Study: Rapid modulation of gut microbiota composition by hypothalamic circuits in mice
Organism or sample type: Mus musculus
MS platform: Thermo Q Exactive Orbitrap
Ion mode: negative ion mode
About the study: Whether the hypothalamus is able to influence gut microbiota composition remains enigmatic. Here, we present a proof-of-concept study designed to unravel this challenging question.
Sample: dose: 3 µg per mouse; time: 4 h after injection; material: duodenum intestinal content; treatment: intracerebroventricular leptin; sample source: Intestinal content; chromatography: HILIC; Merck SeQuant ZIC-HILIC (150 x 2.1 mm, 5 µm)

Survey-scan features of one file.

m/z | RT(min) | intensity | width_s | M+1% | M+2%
140.987 | 4.87 | 4.7e4 | 16 | - | -
161.011 | 4.87 | 4.6e4 | 68 | - | -
139.016 | 4.87 | 4.4e4 | 26 | - | -
221.002 | 4.87 | 4.0e4 | 46 | - | -
541.297 | 4.87 | 3.9e4 | 13 | - | -
187.942 | 4.87 | 3.6e4 | 20 | - | -
137.977 | 4.87 | 3.5e4 | 26 | - | -
173.048 | 4.87 | 3.3e4 | 20 | - | -
190.019 | 4.87 | 3.1e4 | 16 | - | -
189.005 | 4.87 | 3.0e4 | 16 | - | -
254.015 | 4.92 | 9.4e5 | 26 | 8 | -
440.169 | 4.92 | 4.7e5 | 13 | - | -
143.000 | 4.92 | 2.8e5 | 26 | - | -
467.189 | 4.92 | 2.4e5 | 16 | - | -
99.010 | 4.92 | 2.3e5 | 33 | - | -
122.977 | 4.92 | 2.0e5 | 36 | - | -
392.175 | 4.92 | 1.9e5 | 23 | - | -
130.931 | 4.92 | 1.8e5 | 43 | - | -
286.041 | 4.92 | 1.6e5 | 26 | - | -
267.028 | 4.92 | 1.6e5 | 26 | - | -
241.013 | 4.92 | 1.5e5 | 33 | - | -
211.002 | 4.92 | 1.0e5 | 23 | - | -
84.010 | 4.92 | 9.8e4 | 36 | - | -
116.908 | 4.92 | 9.0e4 | 52 | - | -
208.986 | 4.92 | 8.7e4 | 39 | - | -
127.016 | 4.92 | 8.7e4 | 46 | - | -
403.184 | 4.92 | 8.6e4 | 33 | - | -
204.070 | 4.92 | 8.3e4 | 30 | - | -
80.966 | 4.92 | 8.2e4 | 36 | - | -
138.032 | 4.92 | 8.1e4 | 26 | - | -
199.038 | 4.92 | 7.3e4 | 29 | - | -
380.175 | 4.92 | 7.0e4 | 36 | - | -
125.001 | 4.92 | 6.9e4 | 36 | - | -
243.009 | 4.92 | 6.8e4 | 20 | - | -
218.013 | 4.92 | 6.2e4 | 23 | - | -
136.993 | 4.92 | 5.9e4 | 23 | - | -
138.861 | 4.92 | 5.9e4 | 16 | - | -
191.995 | 4.92 | 5.8e4 | 62 | - | -
88.005 | 4.92 | 4.8e4 | 88 | - | -
126.953 | 4.92 | 4.7e4 | 26 | - | -
187.098 | 4.92 | 4.5e4 | 55 | - | -
84.944 | 4.92 | 4.4e4 | 46 | - | -
126.906 | 4.92 | 4.4e4 | 43 | - | -
88.989 | 4.92 | 4.4e4 | 16 | - | -
189.041 | 4.92 | 4.2e4 | 26 | - | -
126.930 | 4.92 | 3.2e4 | 33 | - | -
80.975 | 4.98 | 7.2e5 | 105 | - | -
375.132 | 4.98 | 3.8e5 | 16 | - | -
231.932 | 4.98 | 3.2e5 | 30 | - | -
255.089 | 4.98 | 2.7e5 | 13 | - | -
411.108 | 4.98 | 2.5e5 | 16 | - | -
245.984 | 4.98 | 2.3e5 | 36 | - | -
392.139 | 4.98 | 1.9e5 | 42 | - | -
530.279 | 4.98 | 1.7e5 | 26 | 26 | -
191.020 | 4.98 | 1.1e5 | 36 | - | -
196.977 | 4.98 | 9.9e4 | 26 | - | -
236.005 | 4.98 | 9.1e4 | 30 | - | -
165.032 | 4.98 | 7.6e4 | 59 | - | -
419.192 | 4.98 | 7.5e4 | 16 | - | -
577.159 | 4.98 | 7.0e4 | 16 | - | -
138.972 | 4.98 | 6.9e4 | 26 | - | -
110.977 | 4.98 | 5.3e4 | 36 | - | -
265.148 | 4.98 | 4.8e4 | 33 | - | -
85.005 | 4.98 | 4.5e4 | 85 | - | -
303.071 | 4.98 | 4.4e4 | 20 | - | -
63.993 | 4.98 | 4.0e4 | 42 | - | -
291.098 | 5.03 | 5.1e5 | 20 | - | -
182.983 | 5.03 | 3.6e5 | 59 | - | -
183.005 | 5.03 | 1.6e5 | 26 | - | -
152.987 | 5.03 | 1.6e5 | 23 | - | -
337.151 | 5.03 | 1.1e5 | 20 | - | -
140.037 | 5.03 | 1.0e5 | 39 | - | -
742.360 | 5.03 | 8.4e4 | 16 | - | -
178.978 | 5.03 | 8.3e4 | 72 | - | -
159.032 | 5.03 | 5.9e4 | 46 | - | -
224.130 | 5.03 | 5.6e4 | 20 | - | -
177.042 | 5.03 | 5.1e4 | 33 | - | -
141.032 | 5.03 | 2.9e4 | 46 | - | -
756.342 | 5.09 | 5.6e5 | 20 | 46 | -
151.020 | 5.09 | 4.7e5 | 13 | - | -
357.055 | 5.09 | 4.2e5 | 13 | - | -
333.094 | 5.09 | 3.5e5 | 16 | - | -
539.181 | 5.09 | 2.5e5 | 20 | 27 | -
390.098 | 5.09 | 2.2e5 | 13 | - | -
371.006 | 5.09 | 2.0e5 | 13 | - | -
373.003 | 5.09 | 1.5e5 | 13 | - | -
527.164 | 5.09 | 1.5e5 | 13 | - | -
151.018 | 5.09 | 1.2e5 | 13 | - | -
61.986 | 5.09 | 1.1e5 | 23 | - | -
200.057 | 5.09 | 1.0e5 | 20 | - | -
110.026 | 5.09 | 1.0e5 | 16 | - | -
244.059 | 5.09 | 9.8e4 | 13 | - | -
380.041 | 5.09 | 6.6e4 | 13 | - | -
391.155 | 5.09 | 5.9e4 | 39 | - | -
159.067 | 5.09 | 5.9e4 | 52 | - | -
109.042 | 5.09 | 5.3e4 | 52 | - | -
137.000 | 5.09 | 5.1e4 | 43 | - | -
194.104 | 5.09 | 3.9e4 | 30 | - | -
122.026 | 5.09 | 3.9e4 | 52 | - | -
91.017 | 5.09 | 3.3e4 | 69 | - | -
257.053 | 5.14 | 5.5e5 | 16 | - | -
91.001 | 5.14 | 5.1e5 | 36 | - | -
664.303 | 5.14 | 4.1e5 | 16 | 39 | -
187.004 | 5.14 | 2.7e5 | 16 | - | -
197.032 | 5.14 | 2.1e5 | 16 | - | -
108.021 | 5.14 | 1.5e5 | 16 | - | -
265.019 | 5.14 | 1.3e5 | 13 | - | -
177.035 | 5.14 | 1.2e5 | 13 | - | -
93.010 | 5.14 | 1.2e5 | 78 | - | -
189.001 | 5.14 | 9.5e4 | 16 | - | -
65.998 | 5.14 | 9.2e4 | 13 | - | -
150.024 | 5.14 | 8.4e4 | 16 | - | -
126.032 | 5.14 | 7.6e4 | 65 | - | -
650.324 | 5.14 | 6.8e4 | 16 | - | -
122.001 | 5.14 | 6.3e4 | 137 | - | -
484.276 | 5.14 | 3.9e4 | 16 | - | -
425.098 | 5.14 | 3.7e4 | 13 | - | -
377.084 | 5.20 | 4.6e5 | 16 | - | -
150.978 | 5.20 | 1.1e5 | 13 | - | -
362.103 | 5.20 | 1.0e5 | 20 | - | -
256.130 | 5.20 | 8.8e4 | 16 | - | -
325.042 | 5.20 | 8.6e4 | 13 | - | -
415.220 | 5.20 | 6.6e4 | 30 | - | -
151.041 | 5.20 | 6.0e4 | 30 | - | -
403.307 | 5.20 | 2.7e4 | 20 | - | -
132.993 | 5.25 | 8.5e5 | 81 | - | -
228.052 | 5.25 | 1.4e5 | 36 | - | -
432.189 | 5.25 | 1.2e5 | 16 | - | -
188.094 | 5.25 | 1.0e5 | 10 | - | -
194.990 | 5.25 | 4.3e4 | 26 | - | -
178.027 | 5.25 | 3.9e4 | 20 | - | -
136.016 | 5.25 | 2.4e4 | 13 | - | -
182.982 | 5.30 | 3.5e5 | 36 | - | -
111.010 | 5.30 | 1.6e5 | 59 | - | -
236.053 | 5.30 | 1.6e5 | 13 | - | -
155.047 | 5.30 | 1.2e5 | 20 | - | -
366.985 | 5.30 | 1.2e5 | 78 | - | -
182.924 | 5.30 | 6.4e4 | 78 | - | -
193.036 | 5.30 | 6.0e4 | 75 | - | -
92.976 | 5.30 | 4.4e4 | 29 | - | -
602.262 | 5.30 | 4.4e4 | 13 | - | -
133.022 | 5.36 | 9.5e4 | 23 | - | -
267.036 | 5.36 | 6.6e4 | 13 | - | -
182.974 | 5.36 | 5.7e4 | 62 | - | -
133.058 | 5.36 | 4.6e4 | 26 | - | -
375.275 | 5.36 | 3.3e4 | 19 | - | -
91.020 | 5.36 | 2.6e4 | 42 | - | -
132.869 | 5.41 | 6.4e5 | 32 | - | -
133.010 | 5.41 | 2.2e5 | 29 | - | -
183.005 | 5.41 | 1.2e5 | 26 | - | -
251.079 | 5.41 | 1.1e5 | 13 | - | -
116.008 | 5.41 | 4.7e4 | 36 | - | -
335.135 | 5.41 | 4.6e4 | 16 | - | -
355.199 | 5.41 | 4.4e4 | 20 | - | -
134.866 | 5.47 | 3.0e5 | 36 | - | -
239.997 | 5.47 | 2.3e5 | 42 | - | -
136.864 | 5.47 | 1.9e5 | 26 | - | -
180.992 | 5.47 | 1.8e5 | 13 | - | -
660.306 | 5.47 | 1.6e5 | 13 | - | -
91.991 | 5.47 | 1.5e5 | 13 | - | -
85.030 | 5.47 | 1.3e5 | 65 | - | -
706.313 | 5.47 | 8.6e4 | 42 | - | -
467.302 | 5.47 | 5.7e4 | 26 | - | -
171.079 | 5.47 | 5.2e4 | 186 | - | -
133.056 | 5.47 | 4.2e4 | 32 | - | -
131.073 | 5.47 | 4.0e4 | 29 | - | -
325.184 | 5.47 | 3.8e4 | 19 | - | -
325.239 | 5.47 | 3.4e4 | 19 | - | -
190.055 | 5.47 | 3.1e4 | 52 | - | -
185.057 | 5.52 | 5.0e4 | 29 | - | -
142.925 | 5.52 | 3.4e4 | 23 | - | -
229.084 | 5.52 | 2.9e4 | 23 | - | -
423.275 | 5.52 | 2.8e4 | 23 | - | -
71.795 | 5.57 | 3.1e4 | 32 | - | -
92.011 | 5.63 | 4.2e4 | 36 | - | -
194.104 | 5.63 | 4.1e4 | 79 | - | -
313.098 | 5.63 | 3.2e4 | 23 | - | -
515.303 | 5.74 | 6.1e5 | 32 | - | -
91.991 | 5.74 | 1.4e5 | 16 | - | -
168.982 | 5.74 | 1.4e5 | 16 | - | -
514.359 | 5.74 | 1.1e5 | 23 | - | -
514.317 | 5.79 | 6.1e5 | 46 | - | -
473.146 | 5.79 | 2.4e5 | 13 | - | -
408.090 | 5.79 | 1.6e5 | 13 | - | -
514.222 | 5.79 | 1.3e5 | 39 | - | -
513.974 | 5.79 | 9.3e4 | 36 | - | -
128.574 | 5.84 | 5.6e5 | 26 | - | -
515.319 | 5.84 | 3.6e5 | 19 | - | -
515.247 | 5.84 | 2.5e5 | 36 | - | -
128.825 | 5.84 | 1.5e5 | 23 | - | -
515.237 | 5.84 | 9.8e4 | 33 | - | -
391.155 | 5.84 | 9.5e4 | 13 | - | -
188.036 | 5.84 | 8.8e4 | 10 | - | -
271.128 | 5.84 | 7.8e4 | 32 | - | -
128.019 | 5.84 | 3.4e4 | 56 | - | -
531.299 | 5.90 | 2.0e5 | 13 | - | -
556.333 | 5.90 | 1.7e5 | 10 | - | -
547.294 | 5.90 | 1.3e5 | 20 | - | -
514.211 | 5.90 | 1.1e5 | 32 | - | -
162.041 | 5.90 | 2.5e4 | 33 | - | -
